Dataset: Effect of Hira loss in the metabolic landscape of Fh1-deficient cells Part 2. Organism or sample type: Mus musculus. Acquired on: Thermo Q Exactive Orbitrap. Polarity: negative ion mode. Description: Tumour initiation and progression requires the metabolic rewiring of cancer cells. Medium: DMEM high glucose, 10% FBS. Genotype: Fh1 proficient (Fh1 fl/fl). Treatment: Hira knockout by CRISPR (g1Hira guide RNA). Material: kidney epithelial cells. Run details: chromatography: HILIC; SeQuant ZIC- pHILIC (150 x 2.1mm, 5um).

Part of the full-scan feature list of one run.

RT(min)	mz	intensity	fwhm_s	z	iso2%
8.25	134.895	2.2e6	16	-	-
8.27	371.137	3.3e6	19	1	3
8.27	135.030	2.3e6	16	1	-
8.32	166.054	5.5e6	11	-	-
8.32	115.077	3.9e6	69	-	-
8.34	181.072	1.5e7	23	1	1
8.34	101.061	8.9e6	18	-	-
8.34	171.139	2.3e6	123	-	-
8.34	121.030	1.3e6	63	-	-
8.36	91.022	3.6e6	21	-	-
8.36	93.035	2.2e6	39	-	-
8.38	87.045	1.8e6	60	-	-
8.46	101.061	8.8e6	11	-	-
8.46	167.021	1.9e6	11	1	-
8.48	129.092	1.5e6	44	-	-
8.48	173.093	1.0e6	14	1	-
8.59	96.970	1.6e6	23	-	-
8.61	165.041	1.6e6	30	1	-
8.61	94.981	1.4e6	69	-	-
8.67	166.054	7.7e6	30	1	-
8.74	245.114	1.5e6	14	1	-
8.82	89.025	1.5e6	19	-	-
8.86	245.043	1.3e7	13	1	2
8.88	166.054	6.9e6	10	-	-
8.90	93.035	2.2e6	15	-	-
8.94	178.072	5.0e6	15	1	1
8.94	358.136	1.7e6	16	1	3
8.97	101.024	1.1e6	11	-	-
9.03	101.061	8.6e6	11	-	-
9.03	359.120	2.6e6	16	1	4
9.05	169.098	1.8e6	61	1	-
9.05	113.025	1.7e6	17	-	-
9.05	119.035	1.1e6	12	-	-
9.07	166.054	6.7e6	14	-	-
9.07	89.025	3.3e6	17	-	-
9.07	349.162	2.8e6	25	1	3
9.13	91.022	3.7e6	55	-	-
9.13	101.024	1.3e6	12	-	-
9.15	129.092	1.5e6	29	-	-
9.15	211.084	1.2e6	16	1	-
9.17	93.035	2.2e6	16	-	-
9.19	89.025	3.2e6	6	-	-
9.21	128.035	2.5e6	9	-	-
9.24	87.045	1.7e6	6	-	-
9.24	96.970	1.3e6	15	-	-
9.26	298.115	8.8e7	17	1	2
9.26	118.051	8.4e7	16	1	1
9.26	195.051	4.6e7	16	1	2
9.26	259.091	3.2e6	11	1	-
9.26	329.139	2.2e6	14	1	-
9.26	131.046	1.9e6	16	1	-
9.26	311.110	1.7e6	19	1	-
9.26	383.101	1.0e6	26	1	-
9.26	306.100	1.0e6	16	1	-
9.30	89.025	3.4e6	6	-	-
9.30	242.052	1.9e6	41	-	-
9.32	101.024	1.4e6	6	-	-
9.36	215.033	4.6e7	26	1	34
9.36	96.970	3.2e6	15	-	-
9.36	170.997	1.9e6	49	-	-
9.36	217.048	1.6e6	6	-	-
9.36	246.057	1.4e6	5	-	-
9.36	260.980	1.1e6	44	-	-
9.38	277.033	1.4e6	27	1	-
9.40	367.105	7.5e6	34	1	-
9.40	113.025	2.1e6	36	-	-
9.40	366.109	1.9e6	34	-	-
9.40	417.189	1.6e6	44	-	-
9.40	101.024	1.5e6	14	1	-
9.40	119.035	1.4e6	35	1	-
9.40	547.169	1.3e6	27	1	7
9.40	71.014	1.1e6	20	1	-
9.42	179.056	5.5e6	42	1	-
9.42	347.103	1.9e6	13	1	4
9.42	161.046	1.3e6	56	1	-
9.44	166.054	6.5e6	14	-	-
9.44	89.024	3.6e6	16	1	-
9.44	308.099	1.7e6	11	1	-
9.49	335.096	1.6e6	16	1	10
9.51	101.061	8.9e6	42	-	-
9.51	271.004	1.7e6	9	-	-
9.57	126.012	9.9e5	19	-	-
9.59	121.030	1.5e6	19	-	-
9.59	499.052	1.4e6	10	1	17
9.61	249.022	7.9e6	12	1	8
9.61	130.051	2.2e6	9	1	-
9.63	124.007	1.9e8	16	1	5
9.63	88.040	8.0e6	5	-	-
9.63	125.011	4.1e6	16	-	-
9.63	125.007	1.4e6	19	1	-
9.65	304.071	1.2e7	19	1	4
9.67	88.040	2.6e7	7	-	-
9.67	165.019	1.6e6	25	1	-
9.69	157.123	3.5e6	61	-	-
9.69	93.035	2.4e6	55	-	-
9.71	310.126	1.1e6	11	1	-
9.73	130.062	5.2e6	13	1	-
9.73	118.051	4.5e6	20	-	-
9.73	381.111	3.2e6	14	1	-
9.76	88.040	2.5e7	10	1	1
9.78	318.096	1.9e7	14	1	2
9.78	171.006	1.1e7	14	1	1
9.78	256.096	2.3e6	14	1	-
9.78	387.166	2.2e6	11	1	-
9.78	197.022	1.8e6	14	-	-
9.78	129.092	1.4e6	6	-	-
9.80	334.126	3.2e6	14	1	4
9.82	154.062	3.3e7	26	1	1
9.82	94.981	1.7e6	61	-	-
9.84	96.970	1.0e6	13	-	-
9.88	87.045	1.8e6	31	-	-
9.90	161.057	1.3e6	15	1	-
9.92	101.061	8.6e6	9	-	-
9.94	121.030	1.4e6	5	-	-
9.97	288.120	7.1e6	13	1	2
10.01	157.123	3.5e6	549	-	-
10.01	129.092	1.5e6	13	-	-
10.03	108.013	1.9e6	11	-	-
10.07	166.054	5.7e6	28	-	-
10.20	121.030	1.4e6	15	-	-
10.22	89.025	1.0e6	49	-	-
10.24	87.045	1.7e6	12	-	-
10.26	127.051	1.4e7	5	1	-
10.26	91.022	3.6e6	11	-	-
10.26	168.043	1.1e6	14	-	-
10.28	145.062	3.9e8	6	-	-
10.30	121.030	1.3e6	14	-	-
10.32	291.131	1.2e7	12	1	-
10.32	145.056	3.5e6	9	-	-
10.32	145.057	3.1e6	10	-	-
10.32	145.043	1.8e6	11	-	-
10.32	125.036	1.7e6	7	1	-
10.32	145.082	1.4e6	6	-	-
10.32	145.071	1.1e6	5	-	-
10.34	146.065	2.5e7	12	1	1
10.34	127.051	2.0e7	9	1	-
10.34	128.035	1.2e7	12	1	1
10.34	145.068	3.4e6	11	-	-
10.34	146.059	3.3e6	12	1	-
10.34	147.066	2.5e6	12	1	-
10.34	129.092	1.4e6	12	-	-
10.34	145.070	1.3e6	12	-	-
10.34	107.025	1.1e6	12	-	-
10.34	98.025	9.9e5	73	-	-
10.34	167.044	9.9e5	33	-	-
10.36	313.113	7.3e6	20	1	-
10.36	356.150	3.9e6	19	1	5
10.36	145.067	1.9e6	12	-	-
10.36	96.970	1.5e6	33	-	-
10.36	145.079	1.3e6	9	-	-
10.36	145.052	1.2e6	7	-	-
10.40	101.061	8.8e6	33	-	-
10.44	88.040	1.2e6	6	-	-
10.47	131.046	7.3e6	10	1	1
10.51	115.077	3.7e6	35	-	-
10.51	87.045	1.8e6	20	-	-
10.51	129.092	1.5e6	10	-	-
10.51	88.040	1.5e6	10	-	-
10.55	91.022	3.4e6	18	-	-
10.61	249.055	1.0e6	13	1	5
10.65	118.051	1.0e6	9	-	-
10.68	166.054	4.9e6	38	-	-
10.70	104.035	1.4e7	4	-	-
10.70	664.119	1.5e6	10	1	7
10.72	237.125	3.2e6	20	1	-
10.72	94.981	1.8e6	29	-	-
10.72	121.030	1.4e6	23	-	-
10.74	170.997	2.2e6	13	1	5
10.76	104.035	3.3e7	6	1	1
10.76	346.056	3.9e6	9	1	2
10.76	74.025	3.4e6	9	1	-
10.78	217.083	1.4e6	9	1	4
10.78	328.059	1.1e6	24	-	-
10.82	74.025	2.1e6	9	-	-
10.82	540.054	1.9e6	12	1	2
10.84	306.077	2.0e8	15	1	4
10.84	662.103	6.9e6	11	1	-
10.84	272.089	1.3e6	17	1	-
10.86	101.061	8.6e6	46	-	-
10.86	613.161	7.6e6	11	1	9
10.86	152.535	2.2e6	12	2	-
10.86	129.092	1.4e6	29	-	-
10.86	635.144	1.1e6	20	-	-
10.88	218.067	1.6e6	10	1	-
10.88	121.030	1.4e6	14	-	-
10.90	96.970	9.8e5	14	-	-
10.92	171.139	2.2e6	283	-	-
10.95	214.049	6.6e6	10	1	-
10.95	521.133	1.9e6	10	1	-
10.99	146.046	3.1e8	10	1	1
10.99	128.035	2.4e7	10	1	1
10.99	102.056	2.2e7	10	1	1
10.99	91.022	3.4e6	14	-	-
10.99	147.043	1.3e6	10	-	-
11.01	315.081	1.8e6	10	1	-
11.01	357.134	1.2e6	11	1	-
11.01	275.089	1.1e6	9	1	-
11.01	293.100	9.9e5	10	-	-
11.03	146.051	1.3e6	12	-	-
11.05	188.056	3.0e6	9	1	-
